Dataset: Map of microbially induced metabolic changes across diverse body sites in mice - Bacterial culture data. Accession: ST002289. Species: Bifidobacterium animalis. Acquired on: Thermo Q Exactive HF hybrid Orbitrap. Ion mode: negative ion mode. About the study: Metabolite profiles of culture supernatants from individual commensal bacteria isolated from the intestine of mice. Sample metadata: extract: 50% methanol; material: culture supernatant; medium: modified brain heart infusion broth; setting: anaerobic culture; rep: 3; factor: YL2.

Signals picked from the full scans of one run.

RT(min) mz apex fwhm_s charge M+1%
4.66 210.854 1.2e4 3 - -
4.66 185.092 1.2e4 8 - -
4.66 291.875 1.1e4 3 - -
4.67 85.029 9.1e4 5 - -
4.67 252.086 3.5e4 5 - -
4.67 93.045 2.4e4 11 - -
4.67 175.024 2.4e4 6 - -
4.67 374.101 2.1e4 4 - -
4.67 112.953 1.6e4 5 - -
4.67 343.124 1.6e4 5 - -
4.67 283.978 1.4e4 8 - -
4.67 59.996 1.1e4 12 - -
4.67 316.150 1.1e4 4 - -
4.68 242.012 4.7e4 5 - -
4.68 245.059 4.5e4 4 - -
4.68 600.268 3.2e4 4 - -
4.68 517.228 1.6e4 4 - -
4.68 473.169 1.5e4 3 - -
4.68 616.296 1.4e4 4 - -
4.68 82.954 1.2e4 5 - -
4.69 406.126 1.1e5 3 1 19
4.69 360.176 7.5e4 8 1 18
4.69 472.268 6.7e4 7 - -
4.69 699.375 6.5e4 5 1 45
4.69 372.158 6.4e4 5 - -
4.69 300.791 3.9e4 5 - -
4.69 501.200 3.0e4 3 - -
4.69 321.172 2.9e4 7 - -
4.69 294.129 2.6e4 7 - -
4.69 210.957 2.1e4 6 - -
4.69 269.939 1.8e4 12 - -
4.69 285.061 1.7e4 7 - -
4.69 358.004 1.6e4 10 - -
4.69 286.880 1.4e4 18 - -
4.69 214.071 1.3e4 12 - -
4.69 359.001 1.2e4 10 - -
4.70 228.100 6.9e4 4 - -
4.70 539.106 4.8e4 6 - -
4.70 164.011 4.5e4 11 - -
4.70 295.090 4.4e4 7 - -
4.70 191.030 4.2e4 10 - -
4.70 265.076 3.3e4 5 - -
4.70 382.045 3.0e4 4 - -
4.70 225.965 2.6e4 3 - -
4.70 334.100 2.5e4 7 - -
4.70 357.142 2.3e4 5 - -
4.70 139.006 2.0e4 6 - -
4.70 443.176 1.8e4 6 - -
4.70 322.025 1.8e4 4 - -
4.70 601.310 1.6e4 5 - -
4.70 420.142 1.3e4 8 - -
4.70 273.108 1.1e4 8 - -
4.71 263.079 1.0e5 5 - -
4.71 477.194 8.2e4 4 1 24
4.71 355.014 7.9e4 5 - -
4.71 512.208 5.6e4 5 - -
4.71 310.996 5.0e4 10 - -
4.71 394.100 4.9e4 5 - -
4.71 201.039 4.8e4 5 - -
4.71 100.040 4.6e4 6 - -
4.71 189.040 4.4e4 5 - -
4.71 127.648 3.5e4 6 - -
4.71 128.423 3.3e4 5 - -
4.71 174.040 3.3e4 7 - -
4.71 456.069 2.9e4 5 - -
4.71 456.210 2.8e4 3 - -
4.71 414.143 2.8e4 5 - -
4.71 246.933 2.7e4 11 - -
4.71 318.998 2.6e4 9 - -
4.71 188.941 2.5e4 8 - -
4.71 228.963 2.5e4 11 - -
4.71 127.654 2.2e4 7 - -
4.71 368.030 2.1e4 5 - -
4.71 459.244 2.1e4 4 - -
4.71 88.988 1.9e4 28 - -
4.71 419.155 1.9e4 5 - -
4.71 529.150 1.8e4 5 - -
4.71 541.106 1.7e4 2 - -
4.71 329.041 1.7e4 4 - -
4.71 328.983 1.7e4 8 - -
4.71 63.992 1.6e4 8 - -
4.71 339.999 1.6e4 4 - -
4.71 128.386 1.5e4 4 - -
4.71 345.126 1.4e4 6 - -
4.71 82.029 1.4e4 5 - -
4.71 171.077 1.3e4 7 - -
4.72 229.936 3.6e4 11 - -
4.72 124.991 2.0e4 7 - -
4.72 414.035 1.6e4 3 - -
4.72 328.054 1.6e4 4 - -
4.72 156.029 1.3e4 13 - -
4.72 89.009 1.3e4 3 - -
4.72 444.033 1.2e4 8 - -
4.73 232.931 8.5e4 11 1 15
4.73 293.141 6.5e4 4 - -
4.73 128.026 6.1e4 5 - -
4.73 600.307 5.5e4 7 - -
4.73 287.123 4.0e4 7 - -
4.73 317.116 3.9e4 5 - -
4.73 128.417 2.2e4 7 - -
4.73 124.954 1.9e4 12 - -
4.73 307.059 1.7e4 3 - -
4.73 169.958 1.6e4 4 - -
4.73 128.434 1.5e4 5 - -
4.73 258.073 1.4e4 6 - -
4.73 401.166 1.3e4 2 - -
4.73 412.019 1.3e4 8 - -
4.73 328.150 1.1e4 4 - -
4.74 128.044 6.3e4 7 - -
4.74 265.110 3.4e4 7 - -
4.74 246.087 2.8e4 4 - -
4.74 227.066 2.6e4 4 - -
4.74 128.434 2.3e4 8 - -
4.74 505.191 2.3e4 3 - -
4.74 269.962 2.1e4 10 - -
4.74 213.033 2.0e4 5 - -
4.74 127.637 1.9e4 8 - -
4.74 182.009 1.7e4 14 - -
4.74 129.011 1.6e4 10 - -
4.74 351.999 1.6e4 7 - -
4.74 249.084 1.2e4 5 - -
4.75 430.082 5.4e4 8 - -
4.75 129.041 5.2e4 8 - -
4.75 128.047 4.7e4 7 - -
4.75 260.113 4.5e4 10 - -
4.75 312.996 4.3e4 10 - -
4.75 373.991 3.7e4 11 - -
4.75 180.878 3.4e4 4 - -
4.75 375.129 3.3e4 4 - -
4.75 355.993 2.4e4 8 - -
4.75 314.991 2.3e4 10 - -
4.75 266.983 2.0e4 8 - -
4.75 214.015 1.9e4 14 - -
4.75 602.280 1.9e4 2 - -
4.75 98.949 1.9e4 8 - -
4.75 249.054 1.8e4 6 - -
4.75 297.030 1.8e4 4 - -
4.75 216.035 1.8e4 5 - -
4.75 455.249 1.7e4 6 - -
4.75 127.836 1.4e4 5 - -
4.75 438.042 1.1e4 4 - -
4.75 185.970 1.1e4 19 - -
4.76 357.001 1.1e5 10 - -
4.76 85.999 3.7e4 12 - -
4.76 503.212 3.2e4 4 - -
4.76 96.960 2.8e4 15 - -
4.76 396.012 2.5e4 8 - -
4.76 245.061 2.4e4 10 - -
4.76 364.036 2.2e4 8 - -
4.76 651.327 2.0e4 5 - -
4.76 199.108 1.9e4 7 - -
4.76 166.008 1.8e4 10 - -
4.76 340.077 1.7e4 4 - -
4.76 437.166 1.5e4 2 - -
4.76 591.061 1.4e4 7 - -
4.76 142.928 1.3e4 19 - -
4.76 229.915 1.2e4 19 - -
4.76 291.876 1.2e4 14 - -
4.76 247.061 1.1e4 8 - -
4.76 446.056 1.1e4 9 - -
4.77 235.032 7.5e4 11 - -
4.77 374.170 6.9e4 4 1 17
4.77 422.170 5.6e4 3 - -
4.77 423.223 4.8e4 5 1 25
4.77 228.959 4.8e4 10 - -
4.77 276.076 3.7e4 11 - -
4.77 411.223 2.7e4 14 - -
4.77 297.078 2.6e4 9 - -
4.77 347.046 2.3e4 12 - -
4.77 245.113 2.2e4 9 - -
4.77 203.055 1.9e4 4 - -
4.77 225.965 1.8e4 5 - -
4.77 296.036 1.8e4 9 - -
4.77 336.949 1.6e4 14 - -
4.77 359.144 1.5e4 4 - -
4.77 564.164 1.5e4 9 - -
4.77 124.987 1.4e4 12 - -
4.77 375.991 1.3e4 7 - -
4.77 355.006 1.2e4 5 - -
4.77 191.972 1.2e4 13 - -
4.77 358.124 1.1e4 7 - -
4.77 135.894 1.1e4 12 - -
4.78 372.158 5.4e4 4 - -
4.78 344.108 5.3e4 12 - -
4.78 134.047 2.8e4 6 - -
4.78 346.972 2.5e4 11 - -
4.78 136.862 2.2e4 7 - -
4.78 312.975 1.9e4 11 - -
4.78 305.113 1.9e4 4 - -
4.78 271.985 1.8e4 14 - -
4.78 551.212 1.3e4 3 - -
4.78 201.967 1.1e4 13 - -
4.79 367.103 1.0e5 6 1 16
4.79 292.869 6.5e4 15 - -
4.79 190.071 4.5e4 5 - -
4.79 229.959 4.0e4 19 - -
4.79 165.990 2.6e4 14 - -
4.79 295.946 2.3e4 16 - -
4.79 267.952 2.3e4 14 - -
4.79 366.107 2.2e4 6 - -
4.79 415.136 1.7e4 11 - -
4.79 130.050 1.3e4 23 - -
4.79 378.983 1.3e4 8 - -
4.79 244.949 1.3e4 10 - -
4.79 272.956 1.2e4 9 - -
4.80 185.993 9.7e4 18 1 8
4.80 211.996 4.7e4 19 - -
4.80 226.799 3.8e4 16 - -
4.80 146.923 3.1e4 7 - -
4.80 61.979 3.1e4 10 - -
4.80 306.967 2.3e4 13 - -
4.80 212.001 1.9e4 3 - -
4.80 334.999 1.5e4 9 - -
4.80 278.980 1.4e4 6 - -
4.81 273.964 7.6e4 18 - -
4.81 358.142 4.2e4 4 - -
4.81 228.986 3.5e4 14 - -
4.81 373.123 2.0e4 4 - -
4.81 231.955 1.6e4 13 - -
4.81 314.098 1.4e4 4 - -
4.81 386.056 1.2e4 8 - -
4.82 110.975 8.2e4 6 - -
4.82 256.118 7.3e4 11 - -
4.82 338.171 6.0e4 6 1 18
4.82 388.186 4.9e4 4 1 24
4.82 169.025 2.5e4 27 - -
4.82 243.134 1.7e4 10 - -
4.82 217.930 1.4e4 14 - -
4.82 517.228 1.3e4 3 - -
4.82 273.985 1.1e4 11 - -
4.82 467.212 1.1e4 4 - -
4.83 451.181 1.1e4 4 - -
4.83 137.022 1.1e4 10 - -
4.84 144.991 1.4e4 5 - -
4.85 119.946 1.5e4 8 - -
4.85 308.076 1.5e4 3 - -
4.85 161.913 1.5e4 18 - -
4.85 163.928 1.1e4 9 - -
4.86 347.093 1.0e5 14 - -
4.86 240.048 6.8e4 15 - -
4.86 224.826 4.6e4 8 - -
4.86 130.014 4.5e4 7 - -
4.86 222.829 4.3e4 9 - -
4.86 441.197 4.0e4 7 1 18
4.86 369.114 3.5e4 42 - -
4.86 184.072 3.1e4 7 - -
4.86 129.975 3.1e4 9 - -
4.86 101.980 3.1e4 9 - -
4.86 248.921 2.4e4 10 - -
4.86 290.954 2.1e4 15 - -
4.86 309.042 2.0e4 4 - -
4.86 328.150 2.0e4 9 - -
4.86 278.069 1.7e4 5 - -
4.86 226.823 1.4e4 7 - -
4.86 128.931 1.3e4 5 - -
4.86 273.108 1.2e4 5 - -
4.86 214.879 1.1e4 5 - -
4.87 375.150 9.9e4 6 1 15
4.87 128.008 9.2e4 3 - -
4.87 246.846 3.7e4 11 - -
4.87 185.949 3.0e4 7 - -
4.87 207.918 2.9e4 9 - -
4.87 387.139 2.2e4 5 - -
4.87 174.001 2.0e4 10 - -
4.87 261.054 1.9e4 7 - -
4.87 222.810 1.7e4 12 - -
4.87 187.860 1.5e4 10 - -
4.87 427.197 1.1e4 4 - -
4.88 300.043 1.5e4 5 - -
4.88 267.856 1.4e4 9 - -
4.88 103.040 1.2e4 89 - -
4.88 162.041 1.1e4 5 - -
4.89 220.813 5.4e4 14 - -
4.89 244.849 3.3e4 13 - -
4.89 187.072 2.7e4 8 - -
4.89 264.009 1.5e4 22 - -
4.91 201.801 6.3e4 16 - -
4.91 218.816 5.9e4 12 - -
4.91 332.112 2.1e4 4 - -
4.91 395.129 1.3e4 10 - -
4.91 68.995 1.3e4 7 - -
4.91 278.062 1.3e4 6 - -
4.91 248.843 1.1e4 12 - -
4.92 185.056 7.0e4 14 - -
4.92 283.053 3.4e4 6 - -
4.92 197.056 3.3e4 5 - -
4.92 193.815 3.3e4 16 - -
4.92 185.949 3.1e4 3 - -
4.92 160.007 2.4e4 6 - -
4.92 366.090 2.4e4 6 - -
4.92 89.040 2.2e4 23 - -
4.92 311.882 1.8e4 15 - -
4.92 322.064 1.5e4 6 - -
4.92 397.207 1.5e4 5 - -
4.92 372.139 1.2e4 6 - -
4.93 115.040 3.0e4 11 - -
4.93 300.082 2.2e4 6 - -
4.94 600.247 3.6e4 14 1 32
4.94 127.051 2.3e4 6 - -
4.94 285.144 1.8e4 12 - -
4.94 239.027 1.3e4 6 - -
4.95 305.069 8.9e4 4 1 15
4.95 404.181 5.0e4 4 1 21
4.95 125.046 3.1e4 6 - -
4.95 185.949 3.0e4 5 - -
4.95 128.062 2.3e4 5 - -
4.95 374.129 1.6e4 11 - -
4.95 340.150 1.4e4 5 - -
4.96 271.129 7.3e4 6 1 11
4.96 406.142 6.2e4 4 1 20
4.96 142.050 5.6e4 9 - -
4.96 508.275 3.3e4 5 1 23
4.96 317.134 2.1e4 6 - -
4.96 74.024 2.1e4 5 - -
4.96 89.040 2.1e4 4 - -
4.96 413.181 1.9e4 5 - -
4.96 117.030 1.5e4 6 - -
4.96 256.043 1.4e4 6 - -
4.96 390.114 1.3e4 4 - -
4.96 287.980 1.2e4 5 - -
4.98 345.129 2.8e4 6 1 14
4.98 246.097 1.2e4 12 - -
4.99 249.807 3.6e4 7 - -
4.99 153.868 1.3e4 44 - -
5.00 348.131 6.2e4 4 1 14
5.00 745.354 4.3e4 10 1 43
5.00 397.171 3.4e4 4 - -
5.00 181.071 2.0e4 5 - -
5.00 461.181 1.6e4 3 - -
5.00 440.067 1.4e4 4 - -
5.00 380.142 1.2e4 4 - -
5.00 235.038 1.1e4 5 - -
5.01 188.948 7.7e4 36 - -
5.01 373.123 7.5e4 5 - -
5.01 319.095 5.3e4 4 1 10
5.01 456.179 3.4e4 5 1 19
5.01 89.008 2.2e4 30 - -
5.01 168.066 1.8e4 8 - -
5.01 427.197 1.4e4 3 - -
5.02 257.818 6.4e4 21 - -
5.02 246.061 4.6e4 7 1 11
5.02 159.869 3.4e4 8 - -
5.02 83.025 3.1e4 106 - -
5.02 181.050 2.4e4 44 - -
5.02 259.815 2.1e4 22 - -
5.02 226.082 1.8e4 7 - -
5.02 275.087 1.6e4 7 - -
5.04 223.071 8.9e4 4 1 9
5.04 255.821 7.3e4 21 - -
5.04 180.066 6.2e4 4 - -
5.04 118.924 2.5e4 24 - -
5.04 209.066 2.1e4 52 - -
5.04 353.109 1.5e4 4 - -
5.05 380.145 1.1e4 4 - -
5.06 336.119 1.0e5 5 1 14
5.06 334.116 3.2e4 5 - -
5.06 326.090 2.4e4 5 - -
5.06 411.223 2.3e4 5 - -
5.06 361.135 2.1e4 4 - -
5.06 375.129 1.9e4 5 - -
5.06 419.155 1.6e4 4 - -
5.06 128.008 1.4e4 6 - -
5.07 346.139 7.0e4 4 1 14
5.07 132.030 5.2e4 13 - -
5.07 167.836 3.2e4 24 - -
5.07 582.312 2.2e4 4 - -
5.07 383.155 2.1e4 5 - -
5.07 381.084 2.0e4 6 - -
5.07 230.012 1.9e4 7 - -
5.07 242.102 1.8e4 13 - -
5.07 230.066 1.7e4 6 - -
5.07 278.827 1.1e4 23 - -
5.09 185.949 3.0e4 5 1 14
5.09 169.833 3.0e4 21 - -
5.10 187.024 1.0e5 5 1 6
5.10 92.929 2.5e4 11 - -
5.10 397.207 2.3e4 6 - -
5.10 201.039 1.4e4 7 - -
5.11 228.098 1.0e5 5 1 8
5.11 249.807 5.1e4 12 - -
5.11 455.213 2.8e4 5 - -
5.11 495.262 2.8e4 2 - -
5.11 171.831 1.4e4 20 - -
5.11 110.035 1.3e4 76 - -
5.11 169.834 1.2e4 24 - -
5.11 126.067 1.2e4 5 - -
5.12 174.040 5.1e4 7 - -
5.14 112.040 3.1e4 6 - -
5.14 185.949 2.7e4 4 - -
5.14 258.004 1.7e4 5 - -
5.14 324.155 1.7e4 7 - -
5.15 343.089 9.2e4 4 - -
5.15 218.066 6.6e4 7 1 7
5.15 360.118 5.2e4 4 1 19
5.15 311.079 3.7e4 4 1 25
5.15 338.098 3.3e4 4 - -
5.15 551.212 2.6e4 3 1 24
5.15 220.027 2.2e4 10 - -
5.15 435.943 1.7e4 4 - -
5.15 437.940 1.7e4 4 - -
